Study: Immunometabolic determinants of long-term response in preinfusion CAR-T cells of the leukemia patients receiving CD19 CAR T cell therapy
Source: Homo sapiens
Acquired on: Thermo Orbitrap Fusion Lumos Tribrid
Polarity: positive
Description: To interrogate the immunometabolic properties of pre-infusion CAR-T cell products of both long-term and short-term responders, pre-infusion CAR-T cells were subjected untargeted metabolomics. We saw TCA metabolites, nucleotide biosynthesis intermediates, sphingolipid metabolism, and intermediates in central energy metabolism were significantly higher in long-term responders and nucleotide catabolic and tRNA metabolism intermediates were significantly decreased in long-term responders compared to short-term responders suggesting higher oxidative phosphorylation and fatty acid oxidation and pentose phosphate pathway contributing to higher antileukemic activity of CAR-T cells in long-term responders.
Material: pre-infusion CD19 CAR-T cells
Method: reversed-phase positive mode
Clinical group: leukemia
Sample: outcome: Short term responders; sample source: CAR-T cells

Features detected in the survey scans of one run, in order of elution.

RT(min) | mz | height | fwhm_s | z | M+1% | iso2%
9.30 | 328.321 | 1.7e5 | 4 | - | - | -
9.31 | 115.123 | 4.0e5 | 41 | - | - | -
9.31 | 438.298 | 4.0e5 | 4 | 1 | 25 | -
9.31 | 347.277 | 2.1e5 | 28 | - | - | -
9.31 | 335.277 | 1.7e5 | 31 | - | - | -
9.32 | 118.086 | 9.7e5 | 23 | - | - | -
9.32 | 365.287 | 4.7e5 | 33 | 1 | 22 | -
9.34 | 546.489 | 1.8e5 | 3 | - | - | -
9.35 | 110.071 | 8.7e5 | 12 | - | - | -
9.35 | 542.427 | 1.4e5 | 3 | - | - | -
9.36 | 163.098 | 1.3e6 | 3 | 1 | 6 | -
9.36 | 179.093 | 6.1e5 | 4 | - | - | -
9.36 | 165.113 | 3.8e5 | 4 | - | - | -
9.37 | 122.071 | 1.1e6 | 4 | - | - | -
9.37 | 125.071 | 5.3e5 | 19 | - | - | -
9.37 | 846.561 | 3.4e5 | 28 | 1 | 53 | -
9.37 | 245.249 | 1.8e5 | 27 | - | - | -
9.37 | 498.400 | 1.6e5 | 4 | - | - | -
9.37 | 768.589 | 1.5e5 | 12 | - | - | -
9.37 | 193.109 | 1.5e5 | 6 | - | - | -
9.37 | 135.079 | 1.5e5 | 10 | - | - | -
9.38 | 826.594 | 8.2e5 | 31 | 1 | 49 | -
9.38 | 178.283 | 6.1e5 | 4 | - | - | -
9.38 | 730.539 | 5.5e5 | 50 | - | - | -
9.38 | 814.629 | 3.9e5 | 35 | 1 | 46 | -
9.38 | 802.687 | 3.2e5 | 61 | - | - | -
9.38 | 772.585 | 2.7e5 | 34 | - | - | -
9.38 | 269.230 | 2.1e5 | 20 | - | - | -
9.38 | 449.345 | 1.7e5 | 36 | - | - | -
9.38 | 227.176 | 1.4e5 | 21 | - | - | -
9.38 | 353.287 | 4.8e5 | 22 | 1 | 21 | -
9.38 | 818.639 | 3.3e5 | 3 | - | - | -
9.38 | 454.374 | 1.9e5 | 3 | - | - | -
9.40 | 848.576 | 2.3e5 | 20 | - | - | -
9.40 | 858.769 | 2.2e5 | 47 | - | - | -
9.40 | 451.324 | 1.7e5 | 34 | - | - | -
9.41 | 112.087 | 9.9e5 | 3 | - | - | -
9.41 | 339.290 | 2.9e5 | 5 | - | - | -
9.41 | 546.401 | 1.6e5 | 4 | - | - | -
9.43 | 110.071 | 9.3e5 | 3 | - | - | -
9.43 | 310.115 | 1.6e5 | 44 | - | - | -
9.44 | 270.279 | 2.1e5 | 3 | - | - | -
9.44 | 509.366 | 1.8e5 | 55 | - | - | -
9.44 | 949.715 | 1.4e5 | 10 | - | - | -
9.46 | 244.246 | 1.2e6 | 28 | - | - | -
9.46 | 169.145 | 2.2e5 | 9 | - | - | -
9.46 | 181.145 | 1.5e5 | 10 | - | - | -
9.49 | 113.071 | 1.2e6 | 5 | - | - | -
9.49 | 112.087 | 1.2e6 | 5 | - | - | -
9.49 | 138.102 | 5.4e5 | 7 | - | - | -
9.49 | 481.334 | 2.0e5 | 23 | - | - | -
9.49 | 169.108 | 1.6e5 | 5 | - | - | -
9.49 | 480.358 | 2.6e5 | 29 | - | - | -
9.51 | 644.495 | 2.8e5 | 6 | 1 | 38 | -
9.51 | 518.322 | 2.2e5 | 12 | - | - | -
9.52 | 137.082 | 5.8e5 | 14 | - | - | -
9.52 | 497.344 | 4.4e5 | 9 | - | - | -
9.52 | 202.089 | 3.0e5 | 5 | - | - | -
9.52 | 688.521 | 2.2e5 | 4 | - | - | -
9.52 | 133.063 | 1.7e5 | 20 | - | - | -
9.52 | 786.664 | 1.6e5 | 18 | - | - | -
9.52 | 141.085 | 1.4e5 | 10 | - | - | -
9.53 | 113.107 | 5.2e5 | 27 | - | - | -
9.53 | 149.095 | 1.5e5 | 10 | - | - | -
9.53 | 142.134 | 1.4e5 | 12 | - | - | -
9.57 | 512.416 | 1.1e6 | 5 | 1 | 32 | -
9.57 | 479.355 | 8.0e5 | 31 | - | - | -
9.57 | 556.442 | 8.0e5 | 2 | 1 | 24 | -
9.57 | 600.469 | 5.5e5 | 5 | 1 | 37 | -
9.57 | 832.582 | 4.7e5 | 11 | 1 | 47 | -
9.57 | 804.552 | 4.2e5 | 6 | - | - | -
9.57 | 675.544 | 3.5e5 | 3 | - | - | -
9.57 | 830.567 | 3.2e5 | 6 | 1 | 52 | -
9.57 | 728.521 | 2.9e5 | 2 | - | - | -
9.57 | 768.552 | 2.7e5 | 3 | - | - | -
9.57 | 856.582 | 2.7e5 | 6 | - | - | -
9.57 | 796.584 | 2.4e5 | 3 | - | - | -
9.57 | 852.729 | 1.9e5 | 12 | - | - | -
9.57 | 453.343 | 1.6e5 | 3 | - | - | -
9.57 | 783.068 | 1.5e5 | 6 | - | - | -
9.58 | 178.286 | 8.5e5 | 3 | - | - | -
9.58 | 193.108 | 1.8e5 | 7 | - | - | -
9.58 | 162.090 | 1.7e5 | 17 | - | - | -
9.58 | 214.109 | 1.7e5 | 7 | - | - | -
9.58 | 159.066 | 1.5e5 | 6 | - | - | -
9.59 | 612.183 | 1.8e5 | 17 | - | - | -
9.60 | 468.390 | 1.0e6 | 5 | 1 | 27 | -
9.60 | 883.495 | 1.7e5 | 15 | - | - | -
9.60 | 239.149 | 1.7e5 | 6 | - | - | -
9.60 | 139.123 | 1.4e5 | 13 | - | - | -
9.61 | 424.364 | 1.1e6 | 5 | - | - | -
9.61 | 182.985 | 5.4e5 | 23 | - | - | -
9.61 | 141.959 | 5.0e5 | 30 | - | - | -
9.61 | 178.123 | 1.5e5 | 29 | - | - | -
9.63 | 380.337 | 7.4e5 | 5 | 1 | 24 | -
9.63 | 688.521 | 3.4e5 | 2 | - | - | -
9.63 | 336.311 | 3.2e5 | 6 | - | - | -
9.63 | 363.311 | 2.9e5 | 3 | - | - | -
9.63 | 341.267 | 1.6e5 | 4 | - | - | -
9.63 | 860.509 | 1.6e5 | 17 | - | - | -
